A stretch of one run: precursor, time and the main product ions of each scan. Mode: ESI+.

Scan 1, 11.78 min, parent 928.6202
Mass = 928.623 757.469 233.183 277.219 911.578 924.010 773.464 134.090 177.119 240.021 135.092 793.531 713.981 361.255
Abund = 100 28 23 23 17 15 11 11 10 10 9 9 9 9

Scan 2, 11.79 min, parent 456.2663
Mass = 456.267 166.091 451.223 453.224 210.117 454.294 392.243 405.251 268.907 263.947 304.691 326.705 451.290 389.212
Abund = 100 8 8 7 7 7 6 6 6 5 5 5 5 5

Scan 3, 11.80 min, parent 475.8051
Mass = 133.085 277.216 165.092 408.747 144.075 177.109 232.131 459.271 210.112 221.132 315.217 122.065 411.232 326.204
Abund = 100 41 40 35 32 32 31 30 27 27 27 26 25 25

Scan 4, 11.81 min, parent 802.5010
Mass = 802.500 798.553 246.108 287.147 551.303 799.556 392.197 435.222 567.301 507.280 463.247 669.429 479.250 729.404
Abund = 100 11 4 4 4 3 3 3 3 3 3 3 3 2

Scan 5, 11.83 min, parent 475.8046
Mass = 133.086 277.215 467.284 89.060 188.102 464.811 177.110 232.131 411.227 233.193 437.234 459.279 304.187 121.068
Abund = 100 42 36 33 28 28 25 24 24 23 22 22 22 20

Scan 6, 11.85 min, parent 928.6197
Mass = 928.624 926.661 277.216 233.188 758.481 147.081 757.485 757.450 801.490 911.632 133.087 924.643 87.043 759.464
Abund = 100 31 30 20 20 16 16 15 13 11 11 11 10 10

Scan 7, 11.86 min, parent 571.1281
Mass = 571.128 559.379 89.060 233.188 277.218 133.087 301.060 569.312 121.064 505.104 165.093 300.057 147.079 299.059
Abund = 100 49 37 36 28 19 18 18 18 17 14 10 9 9

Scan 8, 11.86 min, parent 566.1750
Mass = 299.062 503.107 505.104 504.110 300.064 563.296 344.974 281.050 415.035 301.065 149.042 563.858 167.055 232.131
Abund = 100 63 44 33 26 23 22 16 12 11 11 11 10 10

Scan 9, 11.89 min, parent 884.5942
Mass = 884.592 277.215 233.189 882.643 89.060 133.086 713.452 714.449 175.100 131.071 867.552 87.045 757.490 868.552
Abund = 100 35 24 21 19 17 14 13 10 9 9 8 8 8

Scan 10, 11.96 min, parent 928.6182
Mass = 928.624 757.475 233.190 89.062 911.591 277.215 234.201 924.035 758.473 177.108 759.447 252.063 685.387 847.363
Abund = 100 41 21 13 13 12 11 9 9 8 7 7 7 7

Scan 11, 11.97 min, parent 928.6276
Mass = 757.474 924.026 233.188 133.089 121.064 912.596 147.078 758.521 89.061 277.220 911.586 136.091 563.793 685.494
Abund = 100 76 71 49 47 39 35 35 30 29 29 26 25 25

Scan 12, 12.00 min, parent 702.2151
Mass = 371.099 299.060 355.070 285.011 445.119 223.063 359.027 225.041 372.101 356.068 297.080 429.088 167.053 266.997
Abund = 100 82 75 65 46 44 44 42 39 35 27 24 23 19

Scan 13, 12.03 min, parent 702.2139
Mass = 371.100 355.068 299.061 225.042 223.063 285.010 372.101 359.027 445.119 297.082 429.089 446.123 373.097 356.067
Abund = 100 94 92 81 65 52 46 41 39 35 34 27 24 22

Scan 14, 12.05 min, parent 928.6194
Mass = 928.616 89.059 277.217 757.482 911.602 147.076 177.112 233.184 758.459 177.149 149.091 235.195 479.249 133.085
Abund = 100 27 22 18 18 18 16 16 16 15 12 12 12 11

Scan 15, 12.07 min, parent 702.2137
Mass = 371.101 299.062 355.069 285.006 372.102 225.042 445.120 223.064 430.089 89.060 133.084 233.189 359.029 446.123
Abund = 100 86 83 66 63 59 45 43 43 42 37 35 31 29

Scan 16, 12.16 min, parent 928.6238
Mass = 928.620 757.477 233.189 911.590 758.479 277.218 313.273 414.981 147.080 759.461 177.115 924.022 713.455 756.699
Abund = 100 50 43 25 23 16 14 13 12 11 11 11 10 10

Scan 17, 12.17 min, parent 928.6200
Mass = 928.619 757.480 133.085 177.108 233.186 87.044 758.483 131.070 89.058 924.018 802.510 275.236 209.118 925.027
Abund = 100 36 33 16 16 14 14 13 13 11 9 8 8 8

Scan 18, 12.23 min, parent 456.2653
Mass = 456.268 89.058 445.270 453.794 226.118 375.198 233.194 389.966 243.151 446.279 111.073 231.061 314.163 329.134
Abund = 100 20 18 17 15 13 13 12 11 11 10 10 10 10

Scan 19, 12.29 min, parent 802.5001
Mass = 802.498 798.563 199.091 463.249 89.059 669.414 799.554 479.249 567.298 551.303 800.552 729.402 435.219 311.302
Abund = 100 11 6 5 5 4 4 4 4 3 3 3 3 2

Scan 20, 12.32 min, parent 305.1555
Mass = 305.157 303.137 303.061 163.919 185.890 113.058
Abund = 100 20 8 6 5 3

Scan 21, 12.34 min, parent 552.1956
Mass = 371.101 223.062 299.060 355.069 225.042 239.094 372.103 297.083 285.006 356.070 300.062 224.063 226.042 445.114
Abund = 100 70 68 67 64 43 38 37 35 29 21 20 20 19

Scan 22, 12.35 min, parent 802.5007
Mass = 802.499 798.547 729.401 277.212 287.144 259.114 271.151 567.296 781.491 435.220 551.299 799.517 232.097 595.333
Abund = 100 11 4 3 3 3 3 3 3 3 3 3 3 2

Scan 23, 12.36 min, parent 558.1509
Mass = 558.150 89.059 133.086 226.042 555.325 233.188 121.062 225.059 277.208 223.060 301.054 515.355 359.061 232.127
Abund = 100 31 26 24 24 23 23 20 18 17 17 16 15 15

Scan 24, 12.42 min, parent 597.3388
Mass = 597.339 299.060 355.068 225.042 595.340 297.081 356.067 223.062 300.063 281.048 227.027 357.064 301.055 298.081
Abund = 100 31 31 25 22 18 14 11 10 8 7 7 6 6

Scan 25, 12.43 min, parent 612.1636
Mass = 225.041 299.062 223.063 355.068 297.080 356.070 609.361 300.061 301.061 371.100 224.063 298.079 283.029 373.081
Abund = 100 90 66 58 57 30 27 26 22 22 18 17 15 15

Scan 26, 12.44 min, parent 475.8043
Mass = 209.121 89.057 277.216 459.266 467.285 265.163 473.354 133.084 233.195 149.094 177.117 239.147 166.096 247.138
Abund = 100 95 89 78 62 61 59 55 49 48 46 44 43 43

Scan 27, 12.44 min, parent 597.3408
Mass = 597.335 595.342 299.062 225.044 223.063 355.071 297.076 285.021 522.319 300.060 362.933 164.110 373.080 299.968
Abund = 100 27 21 20 15 15 8 7 7 6 6 5 5 5

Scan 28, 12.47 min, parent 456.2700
Mass = 456.269 177.115 89.059 453.301 326.206 389.710 445.271 133.070 188.103 333.202 298.166 389.206 441.321 453.790
Abund = 100 19 14 12 11 11 10 10 10 8 7 7 7 7

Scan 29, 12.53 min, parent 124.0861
Mass = 124.086 123.964 123.096
Abund = 100 14 13

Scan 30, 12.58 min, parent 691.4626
Mass = 691.468 625.379 626.393 277.218 190.901 87.047 688.425 133.081 233.192 165.087 687.515 388.787 89.057 321.245
Abund = 100 93 91 71 55 54 53 52 51 45 43 38 37 37

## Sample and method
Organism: Citrus sinensis
Acquired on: maXis 4G
Material: leaf
Extract: ethanol (100%)
Study: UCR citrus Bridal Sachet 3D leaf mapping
